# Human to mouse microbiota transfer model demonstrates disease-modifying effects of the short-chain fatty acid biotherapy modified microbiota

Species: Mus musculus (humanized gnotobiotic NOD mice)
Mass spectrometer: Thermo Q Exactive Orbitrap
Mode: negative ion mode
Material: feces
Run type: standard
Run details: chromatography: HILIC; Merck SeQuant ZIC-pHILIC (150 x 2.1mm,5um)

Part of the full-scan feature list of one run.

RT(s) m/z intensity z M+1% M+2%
489 506.8316 2.6e5 - - -
490 400.8674 9.1e5 1 7 3
490 440.8599 3.0e5 - - -
490 90.9712 2.5e5 - - -
491 334.8960 9.1e5 - - -
491 347.8857 2.1e5 - - -
492 416.8414 2.5e5 - - -
492 268.9242 1.8e5 - - -
493 291.8952 1.6e5 - - -
494 115.0399 5.7e5 1 9 -
494 328.8783 2.1e5 - - -
496 165.0555 1.5e7 1 7 -
497 106.0409 4.8e5 - - -
497 220.0838 1.7e5 - - -
502 160.0250 1.8e5 - - -
504 96.9697 2.6e5 - - -
509 96.9696 2.5e5 - - -
509 294.9979 2.2e5 - - -
510 338.9617 5.5e5 1 11 -
510 378.9543 3.0e5 - - -
510 189.0015 2.2e5 - - -
510 189.0569 1.8e5 - - -
511 189.0517 2.7e5 - - -
511 445.0206 2.6e5 1 18 -
512 273.0160 1.0e6 - - -
512 143.0460 8.8e5 1 6 -
512 379.0748 3.5e5 1 19 9
512 111.0563 3.4e5 - - -
512 423.0388 3.0e5 1 20 -
512 713.4733 2.2e5 1 47 50
512 252.0294 1.7e5 - - -
513 189.0337 3.5e7 1 6 4
513 155.0461 4.6e6 1 6 -
513 211.0157 1.4e6 1 6 5
513 371.2184 1.0e6 1 22 -
513 740.4939 8.8e5 1 41 11
513 401.0566 7.2e5 1 18 11
513 139.0148 3.5e5 1 7 -
513 467.0022 2.1e5 1 15 -
513 641.3691 1.5e5 1 41 -
514 125.8997 4.5e5 - - -
514 274.0102 3.2e5 1 19 -
514 535.2893 3.0e5 - - -
514 488.3083 2.3e5 - - -
514 316.9801 1.6e5 - - -
515 232.9975 9.2e5 - - -
515 189.0162 3.3e5 - - -
515 444.9260 2.7e5 - - -
517 272.9908 4.8e5 1 8 -
519 189.0054 1.7e5 - - -
519 528.9085 1.6e5 - - -
524 200.0021 1.7e5 - - -
534 302.1244 3.1e5 1 17 -
537 185.0818 2.0e5 1 11 -
550 96.9697 2.9e5 - - -
555 134.0472 3.3e5 1 8 -
562 185.1056 2.8e5 - - -
568 167.0348 6.0e6 1 9 1
568 350.8695 2.3e5 - - -
569 416.8414 2.6e5 - - -
571 110.9579 2.6e5 - - -
577 172.9578 2.5e5 - - -
577 105.9359 1.7e5 - - -
604 89.0243 5.1e5 1 4 -
611 210.0254 6.3e5 1 7 -
612 129.0192 2.7e6 1 6 1
612 99.0087 2.6e5 - - -
612 303.0527 2.0e5 - - -
613 147.0298 8.8e6 1 6 1
613 111.0087 4.3e5 - - -
613 183.0064 4.2e5 - - -
618 546.8228 1.9e5 - - -
623 612.7958 4.1e5 - - -
624 824.7244 2.3e5 - - -
627 91.0399 8.7e5 1 4 -
627 397.8592 2.6e5 1 12 -
631 128.0352 2.4e6 - - -
634 364.8730 2.7e5 - - -
635 367.8814 3.6e5 - - -
636 237.0913 8.0e5 1 9 -
638 450.8425 2.0e5 - - -
641 417.8556 2.0e5 - - -
646 90.9712 5.4e5 - - -
649 400.9057 1.8e5 - - -
650 321.0759 3.0e5 - - -
652 347.9240 2.7e5 - - -
653 367.9195 2.0e5 2 24 -
655 189.0167 1.2e6 - - -
655 90.9712 6.3e5 - - -
655 343.0625 5.0e5 1 15 -
655 335.0771 1.6e5 1 24 -
656 167.0348 4.3e7 1 9 1
656 121.0294 1.3e7 1 8 -
656 123.0450 2.0e6 1 8 -
656 294.9809 5.5e5 1 13 -
656 229.0092 5.0e5 1 11 -
656 334.9735 3.0e5 - - -
656 506.9081 2.8e5 1 10 -
657 400.9447 4.5e5 1 14 -
657 180.0525 4.1e5 - - -
